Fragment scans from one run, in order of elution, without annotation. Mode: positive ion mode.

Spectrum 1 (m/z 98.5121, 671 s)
strong (>30%): 87.005 96.009
medium (5-30%): 78.000 86.006 88.004 95.011 95.959 97.010
weak (<5%): 88.952 89.004 90.950 93.123 95.984

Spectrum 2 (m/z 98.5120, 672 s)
strong (>30%): 87.004 96.009
medium (5-30%): 88.001 90.947 97.011
weak (<5%): 77.998 80.972 86.005 87.099 88.023 91.089

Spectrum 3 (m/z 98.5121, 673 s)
strong (>30%): 87.004 96.010
medium (5-30%): 86.006 88.003 90.947 97.010
weak (<5%): 78.001 86.913 88.024 89.944

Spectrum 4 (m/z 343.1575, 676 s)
strong (>30%): 105.034 163.076 287.865
medium (5-30%): 105.002 149.064 162.976 163.145 164.077 240.172 260.853 266.868 295.871 296.869 298.342 300.884 302.102 314.361 314.910 318.897 319.990 334.202 335.860

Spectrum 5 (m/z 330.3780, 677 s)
strong (>30%): 149.059
medium (5-30%): 98.987 105.034 211.944 247.825 264.879 268.888 282.880 284.901 301.865
weak (<5%): 83.923 190.847 250.858 265.877 286.885 289.878 294.886 295.357 296.371 298.010 312.378 319.848

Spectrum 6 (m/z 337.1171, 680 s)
strong (>30%): 98.982 312.835 330.846
medium (5-30%): 103.861 105.032 135.009 232.870 250.881 252.887 252.922 257.859 270.934 271.907 278.856 285.891 289.868 294.811 296.866 300.857 308.865 314.833 334.851

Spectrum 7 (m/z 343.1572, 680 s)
strong (>30%): 163.075
medium (5-30%): 105.031 164.074 295.860 299.878 318.894
weak (<5%): 149.066 237.856 244.941 260.848 286.874 294.880 300.822 300.883 312.893 316.086 319.889 327.881 331.396 333.860 334.855 336.840

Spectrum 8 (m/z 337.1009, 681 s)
strong (>30%): 337.105
medium (5-30%): 312.837 330.848
weak (<5%): 98.983 163.079 170.915 180.015 242.862 250.883 269.836 270.880 288.092 292.847 294.830 312.805 312.885 319.339 320.902 321.832 329.852 330.811 335.305

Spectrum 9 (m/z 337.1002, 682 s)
strong (>30%): 337.104
medium (5-30%): 330.850
weak (<5%): 98.984 232.877 244.863 250.878 268.890 273.865 280.871 290.860 296.841 296.884 308.904 311.825 311.902 312.841 312.884 313.887 314.858 329.185 329.861 332.891

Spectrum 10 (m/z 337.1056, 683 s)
strong (>30%): 337.105
medium (5-30%): 330.844
weak (<5%): 98.985 140.961 170.911 188.928 198.882 234.912 250.878 252.917 270.873 279.894 282.309 288.898 292.883 294.865 296.857 307.360 311.903 312.840 329.860 332.854

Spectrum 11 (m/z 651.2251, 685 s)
strong (>30%): 337.101
medium (5-30%): 309.661 338.119 348.854 402.791 418.222 472.723 480.691 511.223 540.022 543.687 552.100 565.810 573.766 584.664 587.708 590.697 598.905 604.717 608.274 621.093 643.084

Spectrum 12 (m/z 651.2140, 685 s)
strong (>30%): 337.104
medium (5-30%): 105.034 337.040 338.109 548.826 605.280 622.224 626.647
weak (<5%): 315.113 317.063 338.062 339.116 417.763 418.254 478.725 533.686 549.364 555.727 559.207 570.744 595.178 598.015

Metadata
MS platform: maXis
Run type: blank
Project: Danone fermentation study
Tags: fecal, fermentation, fermented foods
